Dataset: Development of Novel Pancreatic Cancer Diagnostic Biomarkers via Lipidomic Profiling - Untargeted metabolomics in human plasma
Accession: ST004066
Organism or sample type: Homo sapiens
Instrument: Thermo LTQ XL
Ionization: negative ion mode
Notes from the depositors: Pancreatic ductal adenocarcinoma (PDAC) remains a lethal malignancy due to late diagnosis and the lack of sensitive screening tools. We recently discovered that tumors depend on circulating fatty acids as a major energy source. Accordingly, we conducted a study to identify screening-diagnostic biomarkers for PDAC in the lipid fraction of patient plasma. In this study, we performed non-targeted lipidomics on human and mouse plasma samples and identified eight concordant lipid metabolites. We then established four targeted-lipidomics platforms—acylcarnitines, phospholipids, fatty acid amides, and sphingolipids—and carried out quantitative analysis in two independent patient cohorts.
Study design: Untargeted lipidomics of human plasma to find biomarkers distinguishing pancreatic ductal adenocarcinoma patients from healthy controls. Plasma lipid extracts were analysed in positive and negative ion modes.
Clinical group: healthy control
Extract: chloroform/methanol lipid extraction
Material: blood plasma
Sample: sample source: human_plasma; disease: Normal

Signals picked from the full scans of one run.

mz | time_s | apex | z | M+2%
409.3 | 318 | 4.2e4 | - | -
857.5 | 318 | 3.2e4 | - | -
411.4 | 320 | 6.3e4 | - | -
159.0 | 321 | 3.0e4 | - | -
169.0 | 322 | 5.1e4 | - | -
658.5 | 324 | 4.6e4 | - | -
229.2 | 324 | 3.1e4 | - | -
243.2 | 324 | 2.6e4 | - | -
250.1 | 325 | 3.0e4 | - | -
213.0 | 325 | 5.9e4 | - | -
201.1 | 325 | 3.7e4 | - | -
159.1 | 326 | 3.6e4 | - | -
145.1 | 326 | 3.4e4 | - | -
215.2 | 326 | 2.5e4 | - | -
257.2 | 326 | 2.5e4 | - | -
491.3 | 328 | 6.4e4 | - | -
293.2 | 330 | 3.4e4 | - | -
411.4 | 332 | 6.0e4 | - | -
283.3 | 333 | 4.2e5 | 1 | -
383.2 | 333 | 1.1e5 | - | -
329.3 | 333 | 8.5e4 | - | -
319.2 | 333 | 5.4e4 | - | -
383.3 | 334 | 6.7e4 | - | -
370.3 | 334 | 1.0e5 | - | -
367.2 | 335 | 1.0e5 | - | -
372.3 | 336 | 1.4e5 | - | -
369.3 | 336 | 6.6e4 | - | -
355.3 | 336 | 6.3e4 | - | -
397.4 | 336 | 6.2e4 | - | -
353.3 | 336 | 1.0e5 | - | -
309.3 | 336 | 9.4e4 | - | -
293.2 | 336 | 4.7e4 | - | -
229.2 | 338 | 3.6e4 | - | -
187.1 | 338 | 3.4e4 | - | -
243.2 | 338 | 3.3e4 | - | -
201.1 | 338 | 3.2e4 | - | -
271.2 | 338 | 3.0e4 | - | -
257.2 | 338 | 3.0e4 | - | -
159.0 | 341 | 5.0e4 | - | -
405.3 | 341 | 4.7e4 | - | -
145.9 | 341 | 3.0e4 | - | -
139.0 | 342 | 5.9e4 | - | -
115.2 | 342 | 3.3e4 | - | -
116.9 | 342 | 4.7e4 | - | -
433.3 | 342 | 3.1e4 | - | -
130.9 | 343 | 1.2e5 | - | -
115.9 | 343 | 7.6e4 | - | -
100.9 | 343 | 6.9e4 | - | -
165.0 | 343 | 3.9e4 | - | -
134.9 | 343 | 3.4e4 | - | -
885.5 | 344 | 2.0e5 | 1 | 14
344.0 | 344 | 1.2e5 | - | -
191.0 | 344 | 8.3e4 | - | -
861.5 | 348 | 3.9e4 | - | -
717.5 | 349 | 2.0e4 | - | -
383.4 | 353 | 2.0e4 | - | -
369.3 | 353 | 1.7e4 | - | -
238.9 | 355 | 1.7e4 | - | -
173.1 | 360 | 5.9e4 | - | -
187.1 | 360 | 3.6e4 | - | -
257.2 | 360 | 2.1e4 | - | -
201.1 | 361 | 2.9e4 | - | -
159.1 | 361 | 2.4e4 | - | -
229.2 | 361 | 2.4e4 | - | -
243.2 | 361 | 1.9e4 | - | -
215.2 | 362 | 2.0e4 | - | -
293.2 | 362 | 2.9e4 | - | -
271.2 | 363 | 1.9e4 | - | -
381.3 | 364 | 3.0e4 | - | -
145.1 | 364 | 2.5e4 | - | -
446.4 | 367 | 2.3e4 | - | -
130.0 | 368 | 2.3e4 | - | -
157.0 | 368 | 1.9e4 | - | -
238.9 | 369 | 2.6e4 | - | -
249.0 | 372 | 9.7e4 | - | -
103.0 | 372 | 4.7e4 | - | -
316.9 | 372 | 3.9e4 | - | -
729.6 | 372 | 3.4e4 | - | -
170.9 | 372 | 1.9e4 | - | -
709.6 | 374 | 1.5e4 | - | -
719.5 | 378 | 2.5e5 | 1 | 9
787.5 | 378 | 2.2e4 | - | -
653.6 | 380 | 6.5e4 | 1 | -
643.6 | 380 | 2.3e4 | - | -
745.5 | 385 | 1.9e5 | 1 | 11
813.5 | 387 | 1.5e4 | - | -
554.5 | 389 | 2.9e4 | - | -
157.0 | 391 | 1.7e4 | - | -
316.9 | 392 | 2.5e4 | - | -
239.0 | 395 | 1.6e4 | - | -
115.9 | 395 | 1.4e4 | - | -
229.2 | 395 | 1.3e4 | - | -
580.5 | 397 | 1.9e4 | - | -
733.5 | 399 | 8.0e4 | 1 | -
774.5 | 400 | 2.9e4 | 1 | -
138.0 | 404 | 1.8e4 | - | -
744.6 | 404 | 1.5e4 | - | -
131.1 | 404 | 1.3e4 | - | -
800.5 | 405 | 3.3e4 | 1 | -
111.0 | 406 | 1.6e4 | - | -
155.0 | 406 | 4.0e4 | - | -
129.0 | 408 | 2.1e4 | - | -
103.0 | 409 | 2.1e4 | - | -
824.5 | 410 | 1.2e5 | 1 | -
250.1 | 415 | 6.0e4 | - | -
826.6 | 416 | 4.5e4 | 1 | -
800.5 | 416 | 3.2e4 | 1 | -
815.5 | 418 | 9.2e3 | - | -
747.6 | 421 | 4.0e5 | 1 | 11
91.0 | 421 | 2.4e4 | - | -
737.5 | 421 | 9.8e3 | - | -
145.8 | 421 | 1.2e4 | - | -
251.1 | 426 | 6.9e3 | - | -
850.6 | 428 | 9.9e4 | 1 | 15
776.5 | 432 | 2.8e4 | 1 | -
773.6 | 432 | 1.9e4 | - | -
239.1 | 432 | 8.7e3 | - | -
826.6 | 436 | 1.2e5 | 1 | 15
582.5 | 436 | 2.2e4 | 1 | -
749.6 | 441 | 1.1e4 | - | -
852.6 | 442 | 1.1e4 | - | -
802.6 | 445 | 1.9e5 | 1 | 12
145.8 | 445 | 9.1e3 | - | -
129.0 | 449 | 3.4e4 | - | -
103.0 | 450 | 3.9e4 | - | -
746.5 | 453 | 1.6e4 | 1 | -
163.0 | 453 | 8.5e3 | - | -
828.6 | 455 | 5.8e4 | 1 | -
145.1 | 458 | 9.9e3 | - | -
772.5 | 459 | 1.1e4 | - | -
159.1 | 459 | 8.9e3 | - | -
852.6 | 460 | 3.2e4 | 1 | -
810.6 | 460 | 1.8e4 | - | -
722.5 | 466 | 1.8e5 | 1 | -
495.3 | 467 | 8.4e4 | 1 | -
469.3 | 467 | 7.7e4 | - | -
141.0 | 467 | 2.7e4 | - | -
127.0 | 467 | 4.2e4 | - | -
115.2 | 468 | 3.4e4 | - | -
145.8 | 468 | 2.9e4 | - | -
748.5 | 470 | 4.7e5 | 1 | 12
344.0 | 470 | 4.9e4 | - | -
760.5 | 470 | 2.7e4 | - | -
130.0 | 470 | 3.8e4 | - | -
159.0 | 470 | 2.8e4 | - | -
113.0 | 471 | 1.8e6 | 1 | -
175.0 | 472 | 2.2e4 | - | -
181.0 | 473 | 5.8e4 | - | -
698.5 | 473 | 1.0e5 | 1 | -
724.5 | 474 | 5.1e4 | - | -
157.0 | 474 | 3.6e4 | - | -
249.0 | 474 | 3.0e4 | - | -
812.6 | 477 | 3.1e4 | 1 | -
159.0 | 478 | 1.4e4 | - | -
838.6 | 479 | 1.5e4 | - | -
816.6 | 479 | 1.3e4 | - | -
775.6 | 480 | 6.9e4 | 1 | -
778.6 | 483 | 2.6e4 | 1 | -
878.6 | 485 | 2.8e4 | 1 | -
804.6 | 490 | 1.8e5 | 1 | 12
855.6 | 498 | 4.1e4 | 1 | -
854.6 | 501 | 8.7e4 | - | -
129.0 | 512 | 2.9e4 | - | -
830.6 | 512 | 1.6e5 | 1 | 13
774.5 | 519 | 1.5e4 | - | -
115.2 | 521 | 1.1e4 | - | -
249.0 | 525 | 3.0e4 | - | -
788.6 | 525 | 1.3e4 | - | -
157.0 | 525 | 1.0e4 | - | -
131.1 | 528 | 1.0e4 | - | -
818.6 | 530 | 1.2e4 | - | -
750.5 | 531 | 4.6e4 | 1 | -
103.0 | 534 | 1.3e4 | - | -
163.0 | 535 | 9.9e3 | - | -
856.6 | 537 | 6.1e4 | 1 | -
250.1 | 537 | 5.9e4 | - | -
127.0 | 537 | 1.4e4 | - | -
138.0 | 540 | 1.7e4 | - | -
790.6 | 540 | 1.4e4 | - | -
131.1 | 540 | 1.1e4 | - | -
159.1 | 547 | 1.7e4 | - | -
201.1 | 547 | 1.4e4 | - | -
181.0 | 547 | 7.0e4 | - | -
249.0 | 547 | 5.7e4 | - | -
344.0 | 547 | 3.3e4 | - | -
726.5 | 547 | 1.9e4 | - | -
316.9 | 547 | 1.9e4 | - | -
113.0 | 548 | 3.5e5 | - | -
103.0 | 548 | 2.5e4 | - | -
157.0 | 548 | 1.6e4 | - | -
219.0 | 549 | 1.4e4 | - | -
840.6 | 552 | 1.6e4 | - | -
803.6 | 558 | 9.0e4 | 1 | -
163.0 | 558 | 1.2e4 | - | -
829.6 | 558 | 4.9e4 | 1 | -
806.6 | 565 | 1.5e4 | - | -
219.0 | 566 | 1.1e4 | - | -
111.0 | 567 | 2.7e4 | - | -
127.0 | 567 | 1.3e4 | - | -
115.3 | 568 | 9.8e3 | - | -
